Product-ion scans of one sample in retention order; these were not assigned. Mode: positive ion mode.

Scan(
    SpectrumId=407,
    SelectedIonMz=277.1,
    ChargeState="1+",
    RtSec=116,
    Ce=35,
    mz=[114.6],
    intensity=[9999]
)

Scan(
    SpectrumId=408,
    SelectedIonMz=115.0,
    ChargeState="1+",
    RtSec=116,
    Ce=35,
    mz=[114.7],
    intensity=[9999]
)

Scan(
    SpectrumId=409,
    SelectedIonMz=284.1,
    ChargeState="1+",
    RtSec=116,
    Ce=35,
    mz=[151.7, 266.8, 265.8],
    intensity=[9999, 709, 678]
)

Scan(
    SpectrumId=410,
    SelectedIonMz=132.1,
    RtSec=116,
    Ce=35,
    mz=[131.6],
    intensity=[9999]
)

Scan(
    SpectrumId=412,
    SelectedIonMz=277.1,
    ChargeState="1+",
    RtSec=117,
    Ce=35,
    mz=[114.6],
    intensity=[9999]
)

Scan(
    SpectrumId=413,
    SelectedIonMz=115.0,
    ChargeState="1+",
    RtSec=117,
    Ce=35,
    mz=[114.6],
    intensity=[9999]
)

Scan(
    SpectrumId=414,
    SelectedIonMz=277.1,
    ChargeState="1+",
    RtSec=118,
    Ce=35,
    mz=[114.6, 115.6, 260.7],
    intensity=[9999, 7793, 364]
)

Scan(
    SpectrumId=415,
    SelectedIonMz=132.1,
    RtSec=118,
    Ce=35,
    mz=[131.6],
    intensity=[9999]
)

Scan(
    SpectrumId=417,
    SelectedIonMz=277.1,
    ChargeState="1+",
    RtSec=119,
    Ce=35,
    mz=[114.5],
    intensity=[9999]
)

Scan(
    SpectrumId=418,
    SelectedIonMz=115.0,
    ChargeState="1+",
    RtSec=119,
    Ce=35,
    mz=[114.6],
    intensity=[9999]
)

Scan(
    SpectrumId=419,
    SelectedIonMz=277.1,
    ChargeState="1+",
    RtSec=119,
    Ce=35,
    mz=[114.5, 115.5, 268.8],
    intensity=[9999, 6267, 245]
)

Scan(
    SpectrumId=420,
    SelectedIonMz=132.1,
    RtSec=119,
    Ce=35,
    mz=[131.6],
    intensity=[9999]
)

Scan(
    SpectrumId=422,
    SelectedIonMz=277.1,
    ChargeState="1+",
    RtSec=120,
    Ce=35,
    mz=[114.6],
    intensity=[9999]
)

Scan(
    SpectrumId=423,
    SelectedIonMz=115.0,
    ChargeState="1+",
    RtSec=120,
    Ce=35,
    mz=[114.6, 113.0],
    intensity=[9999, 1]
)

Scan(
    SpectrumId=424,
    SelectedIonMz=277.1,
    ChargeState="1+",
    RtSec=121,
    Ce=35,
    mz=[114.5, 115.5, 266.2],
    intensity=[9999, 8544, 207]
)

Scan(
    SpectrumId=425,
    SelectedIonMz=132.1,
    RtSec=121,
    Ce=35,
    mz=[131.7],
    intensity=[9999]
)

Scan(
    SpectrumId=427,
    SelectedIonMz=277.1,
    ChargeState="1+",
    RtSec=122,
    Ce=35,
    mz=[114.6],
    intensity=[9999]
)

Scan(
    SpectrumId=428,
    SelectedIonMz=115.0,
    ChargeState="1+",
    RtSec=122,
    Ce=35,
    mz=[114.7],
    intensity=[9999]
)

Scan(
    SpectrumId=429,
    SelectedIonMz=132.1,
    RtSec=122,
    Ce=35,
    mz=[131.6],
    intensity=[9999]
)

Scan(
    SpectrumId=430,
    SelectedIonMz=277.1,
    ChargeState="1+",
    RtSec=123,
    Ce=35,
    mz=[114.5, 115.6, 258.8],
    intensity=[9999, 7962, 330]
)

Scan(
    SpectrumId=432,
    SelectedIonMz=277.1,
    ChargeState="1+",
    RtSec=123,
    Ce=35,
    mz=[114.5],
    intensity=[9999]
)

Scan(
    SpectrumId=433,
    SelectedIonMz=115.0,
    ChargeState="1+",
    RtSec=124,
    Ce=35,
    mz=[114.7, 111.1],
    intensity=[9999, 1]
)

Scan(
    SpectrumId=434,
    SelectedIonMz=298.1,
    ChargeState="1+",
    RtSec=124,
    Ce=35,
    mz=[280.7, 279.9],
    intensity=[9999, 4309]
)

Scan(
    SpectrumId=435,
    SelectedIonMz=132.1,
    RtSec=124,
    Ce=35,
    mz=[131.6],
    intensity=[9999]
)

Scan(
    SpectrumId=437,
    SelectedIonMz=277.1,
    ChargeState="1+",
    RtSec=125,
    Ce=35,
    mz=[114.6],
    intensity=[9999]
)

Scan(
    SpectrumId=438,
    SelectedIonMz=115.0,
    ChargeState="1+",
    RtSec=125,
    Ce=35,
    mz=[114.6],
    intensity=[9999]
)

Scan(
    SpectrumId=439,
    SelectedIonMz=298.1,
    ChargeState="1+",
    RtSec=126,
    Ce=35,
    mz=[280.5, 279.9, 279.2],
    intensity=[9999, 1919, 1102]
)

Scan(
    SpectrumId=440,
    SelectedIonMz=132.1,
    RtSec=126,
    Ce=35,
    mz=[131.6, 132.6],
    intensity=[9999, 149]
)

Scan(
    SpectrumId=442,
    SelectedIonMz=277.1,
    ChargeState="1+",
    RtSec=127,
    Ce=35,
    mz=[114.6, 277.2],
    intensity=[9999, 204]
)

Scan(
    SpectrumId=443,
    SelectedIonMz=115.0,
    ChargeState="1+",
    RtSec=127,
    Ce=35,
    mz=[114.6],
    intensity=[9999]
)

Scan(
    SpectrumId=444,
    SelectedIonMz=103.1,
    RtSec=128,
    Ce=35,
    mz=[102.5, 103.5],
    intensity=[9999, 5756]
)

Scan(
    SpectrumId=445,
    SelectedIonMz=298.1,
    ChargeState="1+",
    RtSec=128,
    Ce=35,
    mz=[280.4, 279.8, 277.3, 262.9, 288.8, 252.8],
    intensity=[9999, 3430, 416, 403, 322, 297]
)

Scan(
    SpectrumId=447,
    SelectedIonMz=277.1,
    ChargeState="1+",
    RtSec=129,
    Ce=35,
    mz=[114.5],
    intensity=[9999]
)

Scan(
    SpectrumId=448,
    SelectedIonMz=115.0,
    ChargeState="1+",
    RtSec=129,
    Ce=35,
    mz=[114.6],
    intensity=[9999]
)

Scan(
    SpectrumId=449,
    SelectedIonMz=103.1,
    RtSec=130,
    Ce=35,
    mz=[102.5, 103.5],
    intensity=[9999, 6894]
)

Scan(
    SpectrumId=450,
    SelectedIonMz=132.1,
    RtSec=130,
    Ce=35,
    mz=[131.6],
    intensity=[9999]
)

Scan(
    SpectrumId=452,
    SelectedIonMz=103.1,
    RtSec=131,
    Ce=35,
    mz=[102.5, 103.5],
    intensity=[9999, 8505]
)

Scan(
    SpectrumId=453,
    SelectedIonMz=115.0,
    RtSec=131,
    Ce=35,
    mz=[114.7],
    intensity=[9999]
)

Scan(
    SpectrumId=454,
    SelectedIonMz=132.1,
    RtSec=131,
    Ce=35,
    mz=[131.6],
    intensity=[9999]
)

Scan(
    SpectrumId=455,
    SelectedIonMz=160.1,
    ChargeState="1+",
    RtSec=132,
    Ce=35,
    mz=[141.8],
    intensity=[9999]
)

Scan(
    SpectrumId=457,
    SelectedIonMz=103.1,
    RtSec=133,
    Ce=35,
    mz=[102.5, 103.5],
    intensity=[9999, 3977]
)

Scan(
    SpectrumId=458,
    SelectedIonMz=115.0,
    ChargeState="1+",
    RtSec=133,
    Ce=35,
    mz=[114.6],
    intensity=[9999]
)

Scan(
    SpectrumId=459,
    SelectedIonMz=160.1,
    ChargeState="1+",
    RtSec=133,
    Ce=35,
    mz=[159.7, 150.8, 155.0],
    intensity=[9999, 2, 1]
)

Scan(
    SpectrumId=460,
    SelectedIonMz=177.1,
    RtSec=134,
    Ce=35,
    mz=[176.5],
    intensity=[9999]
)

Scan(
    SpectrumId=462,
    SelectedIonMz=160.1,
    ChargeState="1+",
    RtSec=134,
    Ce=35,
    mz=[151.2],
    intensity=[9999]
)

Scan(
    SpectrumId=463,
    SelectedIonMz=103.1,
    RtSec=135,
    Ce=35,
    mz=[59.9],
    intensity=[9999]
)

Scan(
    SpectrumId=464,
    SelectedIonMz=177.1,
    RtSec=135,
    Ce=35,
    mz=[158.8, 157.1],
    intensity=[9999, 6648]
)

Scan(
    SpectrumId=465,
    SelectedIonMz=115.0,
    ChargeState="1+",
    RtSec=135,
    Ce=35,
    mz=[114.5],
    intensity=[9999]
)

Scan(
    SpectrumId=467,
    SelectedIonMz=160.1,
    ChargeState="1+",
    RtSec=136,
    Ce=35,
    mz=[159.6],
    intensity=[9999]
)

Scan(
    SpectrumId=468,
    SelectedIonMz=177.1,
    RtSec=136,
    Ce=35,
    mz=[176.6],
    intensity=[9999]
)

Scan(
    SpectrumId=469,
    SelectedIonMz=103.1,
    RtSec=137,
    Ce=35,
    mz=[102.6, 103.6],
    intensity=[9999, 2607]
)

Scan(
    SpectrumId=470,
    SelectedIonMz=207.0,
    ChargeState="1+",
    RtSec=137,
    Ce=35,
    mz=[188.5],
    intensity=[9999]
)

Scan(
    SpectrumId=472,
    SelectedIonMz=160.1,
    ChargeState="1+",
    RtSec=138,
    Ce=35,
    mz=[159.7],
    intensity=[9999]
)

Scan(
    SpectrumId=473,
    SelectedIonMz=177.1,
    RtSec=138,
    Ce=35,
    mz=[176.7, 168.1],
    intensity=[9999, 1]
)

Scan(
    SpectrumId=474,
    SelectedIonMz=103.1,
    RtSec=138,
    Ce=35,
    mz=[102.5, 103.5],
    intensity=[9999, 1850]
)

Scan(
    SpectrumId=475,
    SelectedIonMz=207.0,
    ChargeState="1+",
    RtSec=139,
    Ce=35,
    mz=[188.5],
    intensity=[9999]
)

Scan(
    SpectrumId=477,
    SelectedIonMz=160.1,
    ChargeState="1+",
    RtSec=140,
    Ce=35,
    mz=[159.6, 160.6],
    intensity=[9999, 716]
)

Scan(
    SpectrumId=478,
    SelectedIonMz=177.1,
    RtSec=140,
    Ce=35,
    mz=[176.6],
    intensity=[9999]
)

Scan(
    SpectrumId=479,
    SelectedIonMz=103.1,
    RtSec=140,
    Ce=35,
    mz=[102.5, 103.5],
    intensity=[9999, 4111]
)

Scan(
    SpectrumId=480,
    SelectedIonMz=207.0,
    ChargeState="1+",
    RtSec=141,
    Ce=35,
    mz=[188.6, 187.8, 193.8],
    intensity=[9999, 1033, 769]
)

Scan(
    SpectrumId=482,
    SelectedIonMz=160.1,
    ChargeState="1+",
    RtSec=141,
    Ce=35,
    mz=[159.7],
    intensity=[9999]
)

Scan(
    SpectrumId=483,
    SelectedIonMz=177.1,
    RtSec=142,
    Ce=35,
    mz=[176.6],
    intensity=[9999]
)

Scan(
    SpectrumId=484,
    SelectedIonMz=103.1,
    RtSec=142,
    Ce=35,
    mz=[102.5, 103.5],
    intensity=[9999, 3608]
)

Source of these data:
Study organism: Solanum lycopersicum
Mass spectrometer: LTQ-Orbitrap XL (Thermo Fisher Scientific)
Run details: dev stage: stage 4 fruit; tissue: fruit; ecotype: Micro-Tom
Project: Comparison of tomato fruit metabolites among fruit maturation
